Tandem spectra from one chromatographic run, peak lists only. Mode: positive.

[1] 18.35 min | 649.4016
509.4915 100
510.4950 33
605.4864 33
269.2831 18
622.5167 13
383.2532 12
606.4913 10
268.2623 9
285.2780 8
511.5002 7

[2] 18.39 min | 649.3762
509.4913 100
510.4953 32
269.2838 16
605.4896 15
622.5144 11
383.2548 10
606.4895 8
636.5346 8
268.2607 7
261.2595 7

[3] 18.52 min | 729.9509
588.5325 100
570.5225 61
590.5446 49
589.5208 45
304.2996 33
571.5253 31
362.3048 26
552.5140 24
572.5353 23
591.5464 17

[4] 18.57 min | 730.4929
588.5332 100
589.5249 64
590.5477 62
570.5239 46
304.2989 43
572.5349 42
591.5518 27
571.5246 22
552.5112 22
553.5148 16

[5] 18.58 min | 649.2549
509.4914 100
605.4866 37
510.4947 34
269.2823 30
636.5275 14
606.4869 14
622.5146 12
270.2864 11
279.2689 11
268.2618 9

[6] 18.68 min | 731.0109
590.5478 100
588.5325 69
304.3002 54
572.5386 52
589.5291 45
570.5242 38
591.5493 34
364.3209 25
571.5258 18
573.5407 17

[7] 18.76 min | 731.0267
590.5483 100
588.5318 56
572.5383 50
304.2998 44
591.5532 41
589.5272 29
570.5231 28
364.3195 20
573.5397 16
362.3056 14

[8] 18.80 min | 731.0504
590.5475 100
588.5341 63
304.2992 60
572.5382 58
591.5526 49
589.5223 31
570.5243 31
364.3199 30
573.5402 25
287.2729 20

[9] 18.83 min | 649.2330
509.4915 100
510.4934 33
605.4875 29
269.2834 24
622.5141 20
606.4935 14
279.2681 12
285.2782 10
383.2554 9
623.5126 8

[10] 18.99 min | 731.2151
590.5480 100
572.5378 53
588.5336 49
304.2997 44
591.5533 44
589.5348 31
364.3203 27
570.5228 24
573.5433 16
305.3028 16

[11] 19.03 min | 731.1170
590.5491 100
572.5380 73
304.2996 62
588.5335 45
591.5522 44
364.3199 31
589.5321 23
573.5404 23
570.5235 22
305.3006 11

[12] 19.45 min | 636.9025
269.2835 100
593.4882 56
285.2776 29
594.4916 23
383.2536 19
270.2866 18
365.2426 8
495.5113 8
211.2422 7
241.2533 7

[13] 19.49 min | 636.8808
269.2836 100
593.4889 65
285.2776 37
383.2558 34
594.4916 25
270.2856 22
365.2449 16
495.5118 11
595.4947 9
211.2408 9

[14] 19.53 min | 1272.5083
636.5311 100
637.5345 43
593.4881 19
638.5377 11
594.4922 8
269.2836 5
622.5153 4
595.4951 3

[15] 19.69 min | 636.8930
269.2836 100
593.4879 60
285.2781 31
594.4908 26
383.2545 19
270.2866 18
365.2447 15
495.5121 11
211.2403 9
241.2534 9

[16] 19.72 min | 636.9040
269.2835 100
593.4884 66
285.2776 44
594.4920 29
383.2545 27
270.2874 19
365.2445 13
241.2526 10
495.5110 10
286.2820 9

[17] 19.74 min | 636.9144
269.2836 100
593.4888 64
285.2786 30
594.4918 28
383.2548 25
270.2860 16
495.5123 15
365.2441 11
211.2426 8
595.4974 6

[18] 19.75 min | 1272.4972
636.5306 100
637.5337 42
593.4894 28
594.4910 14
638.5362 11
269.2831 7

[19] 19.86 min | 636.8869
269.2831 100
593.4879 68
285.2787 31
594.4918 27
270.2867 26
383.2551 26
365.2440 13
211.2409 11
241.2527 7
495.5131 6

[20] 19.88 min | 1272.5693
636.5314 100
637.5337 39
593.4877 37
638.5374 11
594.4928 11
269.2832 8
595.4946 4
383.2563 4
531.4767 4
285.2776 4

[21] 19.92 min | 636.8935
269.2833 100
593.4888 57
285.2791 29
594.4913 22
270.2858 19
383.2539 18
495.5133 11
286.2798 7
241.2524 7
365.2434 6

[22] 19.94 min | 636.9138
269.2836 100
593.4885 63
285.2776 30
383.2547 23
270.2872 20
594.4900 20
241.2520 8
495.5091 8
211.2432 7
365.2433 7

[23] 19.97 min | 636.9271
269.2834 100
593.4878 58
285.2785 29
594.4924 25
383.2543 23
270.2864 15
211.2417 12
286.2822 10
365.2430 10
495.5133 9

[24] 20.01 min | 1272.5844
636.5305 100
637.5335 37
593.4885 36
594.4913 14
269.2825 11
638.5359 9
493.4600 4
270.2885 4

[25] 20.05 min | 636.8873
269.2833 100
593.4871 58
285.2778 35
594.4921 22
270.2863 20
383.2534 20
211.2404 11
495.5087 9
595.4932 9
286.2812 9

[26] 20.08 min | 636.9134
269.2836 100
593.4872 72
285.2778 37
383.2549 29
270.2866 27
594.4916 21
286.2811 10
595.4930 10
495.5132 10
241.2529 9

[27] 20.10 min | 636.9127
269.2831 100
593.4883 74
285.2784 36
594.4906 24
270.2862 21
383.2555 21
495.5117 14
365.2416 11
211.2430 10
595.4927 8

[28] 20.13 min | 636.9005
269.2831 100
593.4874 53
285.2773 25
594.4922 20
383.2547 19
270.2866 14
365.2431 9
495.5115 9
595.4952 6
241.2526 6

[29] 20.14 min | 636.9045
269.2829 100
593.4876 63
285.2790 32
594.4907 27
383.2540 21
270.2857 16
365.2428 13
495.5100 12
241.2513 10
384.2572 9

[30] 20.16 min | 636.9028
269.2828 100
593.4887 66
285.2789 34
594.4902 28
383.2530 25
270.2865 24
495.5132 11
286.2820 10
365.2436 9
241.2516 8

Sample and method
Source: Sorangium cellulosum
Acquired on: maXis 4G
This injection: extract: culture extract; method: auto-MS2; medium: M medium; strain: So ce38
Data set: Sorangium cellulosum So ce38 and So ceGT47, various media, auto-MS2 and SPL-MS2
Repository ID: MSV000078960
